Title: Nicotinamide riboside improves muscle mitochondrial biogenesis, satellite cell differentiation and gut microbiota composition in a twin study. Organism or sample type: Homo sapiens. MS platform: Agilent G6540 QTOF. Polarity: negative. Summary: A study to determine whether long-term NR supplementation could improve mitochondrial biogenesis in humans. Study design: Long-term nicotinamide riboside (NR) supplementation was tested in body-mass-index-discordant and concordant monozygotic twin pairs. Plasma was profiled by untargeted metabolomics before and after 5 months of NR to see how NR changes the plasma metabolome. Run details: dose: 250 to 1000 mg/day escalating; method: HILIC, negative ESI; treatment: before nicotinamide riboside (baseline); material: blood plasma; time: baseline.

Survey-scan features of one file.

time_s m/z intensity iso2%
446 500.997 9.1e2 -
446 354.992 1.2e3 -
446 505.005 1.1e3 -
446 567.001 1.0e3 -
446 769.003 9.8e2 -
446 486.999 9.8e2 -
446 448.995 9.8e2 -
447 308.999 1.0e3 -
447 515.003 9.8e2 -
447 697.002 9.8e2 -
447 368.990 9.6e2 -
448 627.000 9.1e2 -
449 602.997 1.0e3 -
449 228.992 9.7e2 -
449 118.993 9.6e2 -
449 404.998 9.1e2 -
449 472.998 9.9e2 -
449 388.996 9.8e2 -
449 384.994 9.8e2 -
449 318.991 9.4e2 -
450 540.996 1.2e3 -
450 358.995 1.2e3 -
450 394.992 1.0e3 -
450 560.997 9.9e2 -
450 599.001 9.6e2 -
450 466.996 9.5e2 -
450 400.995 9.5e2 -
450 468.995 9.3e2 -
451 490.993 1.1e3 -
452 356.995 1.3e3 -
452 502.994 1.0e3 -
452 324.991 9.9e2 -
454 246.961 9.3e2 -
454 428.996 9.2e2 -
454 554.992 9.2e2 -
455 132.868 1.3e3 -
455 134.865 1.0e3 -
455 584.998 1.1e3 -
455 160.842 1.1e3 -
456 162.839 1.0e3 -
456 418.990 9.2e2 -
457 534.995 1.1e3 -
457 426.992 9.5e2 -
458 392.989 1.1e3 -
458 314.988 1.0e3 -
458 350.993 1.2e3 -
458 562.996 9.5e2 -
458 386.994 9.4e2 -
458 690.997 9.1e2 -
459 396.996 1.0e3 -
459 430.995 1.0e3 -
459 472.999 9.3e2 -
460 218.989 1.1e3 -
460 458.992 1.0e3 -
460 334.996 1.0e3 -
460 528.998 1.0e3 -
460 416.994 1.0e3 -
461 318.988 1.2e3 -
461 456.995 1.0e3 -
461 450.996 1.0e3 -
461 372.997 9.2e2 -
461 601.001 9.1e2 -
461 482.994 1.2e3 -
461 338.998 1.1e3 -
461 454.995 1.1e3 -
462 434.995 1.0e3 -
462 554.998 9.7e2 -
462 484.993 9.5e2 -
462 564.997 9.3e2 -
462 388.998 9.1e2 -
462 415.000 9.1e2 -
463 406.993 9.5e2 -
463 450.989 9.3e2 -
463 552.994 9.2e2 -
463 324.994 1.1e3 -
464 244.987 1.3e3 -
464 300.992 1.0e3 -
464 726.998 9.5e2 -
464 444.991 9.5e2 -
464 294.984 1.3e3 -
464 546.998 9.8e2 -
464 422.995 9.5e2 -
464 338.991 9.4e2 -
465 470.993 1.1e3 -
465 388.992 1.0e3 -
466 582.998 9.8e2 -
466 516.992 1.1e3 -
466 358.994 1.1e3 -
466 306.998 1.1e3 -
466 595.000 9.6e2 -
466 442.993 9.1e2 -
467 514.998 1.1e3 -
467 290.994 1.0e3 -
467 558.991 9.8e2 -
467 302.986 9.1e2 -
468 614.998 1.1e3 -
468 358.998 1.0e3 -
468 452.991 1.0e3 -
469 376.991 1.1e3 -
469 648.999 9.1e2 -
469 486.994 9.5e2 -
470 394.990 1.0e3 -
471 318.986 1.4e3 -
471 533.001 1.0e3 -
471 572.990 9.8e2 -
471 511.001 9.2e2 -
471 398.997 9.6e2 -
472 356.994 1.2e3 -
472 276.993 1.4e3 -
472 641.003 1.0e3 -
472 470.997 9.8e2 -
472 340.997 9.5e2 -
472 418.994 9.2e2 -
472 186.104 9.2e2 -
472 437.000 9.2e2 -
473 326.990 1.4e3 -
473 452.997 1.3e3 -
473 408.993 1.0e3 -
473 396.990 9.2e2 -
474 480.998 1.1e3 -
474 302.993 9.7e2 -
474 574.995 1.0e3 -
474 420.996 9.1e2 -
475 288.994 9.5e2 -
476 218.989 1.1e3 -
476 458.993 1.0e3 -
476 576.996 9.3e2 -
476 563.000 9.3e2 -
477 244.988 1.4e3 -
477 406.996 1.1e3 -
477 308.996 1.1e3 -
477 346.996 9.5e2 -
477 636.991 9.1e2 -
477 228.992 9.0e2 -
477 598.991 1.0e3 -
477 634.995 9.5e2 -
478 276.990 1.3e3 -
478 504.996 1.0e3 -
478 438.998 1.0e3 -
478 508.988 9.6e2 -
478 502.990 9.1e2 -
479 390.997 1.3e3 -
479 418.992 1.3e3 -
479 456.989 1.2e3 -
479 296.997 9.8e2 -
479 342.986 9.1e2 -
479 550.996 1.1e3 -
479 484.995 1.0e3 -
480 520.994 1.1e3 -
480 350.991 9.8e2 -
480 506.990 9.9e2 -
480 454.997 9.7e2 -
480 340.995 9.6e2 -
481 226.993 1.1e3 -
481 534.996 1.1e3 -
481 244.987 1.1e3 -
482 1033.988 1.3e3 -
482 370.996 1.2e3 -
482 440.996 1.1e3 -
482 350.995 9.8e2 -
482 490.992 9.6e2 -
482 586.997 9.3e2 -
482 341.004 9.9e2 -
483 465.002 1.2e3 -
483 376.989 1.1e3 -
483 573.001 9.8e2 -
483 358.996 1.4e3 -
483 531.002 1.0e3 -
483 428.996 9.7e2 -
486 668.788 1.0e3 -
487 132.868 1.2e3 -
489 268.987 1.0e3 -
490 308.997 1.2e3 -
490 416.998 9.6e2 -
490 667.002 9.2e2 -
491 350.991 1.1e3 -
491 368.995 9.6e2 -
493 406.993 9.1e2 -
494 472.999 1.2e3 -
494 438.999 9.2e2 -
496 468.998 9.5e2 -
497 470.992 1.2e3 -
497 318.985 1.1e3 -
497 338.995 1.1e3 -
497 324.994 1.0e3 -
498 162.839 1.1e3 -
498 452.994 9.1e2 -
499 336.991 1.1e3 -
499 577.002 9.5e2 -
501 400.991 1.0e3 -
501 458.990 9.2e2 -
502 276.993 1.1e3 -
503 523.000 9.7e2 -
504 226.995 1.1e3 -
504 510.995 9.8e2 -
504 549.000 9.5e2 -
504 358.995 1.2e3 -
504 386.992 1.0e3 -
505 318.986 1.1e3 -
505 451.005 1.1e3 -
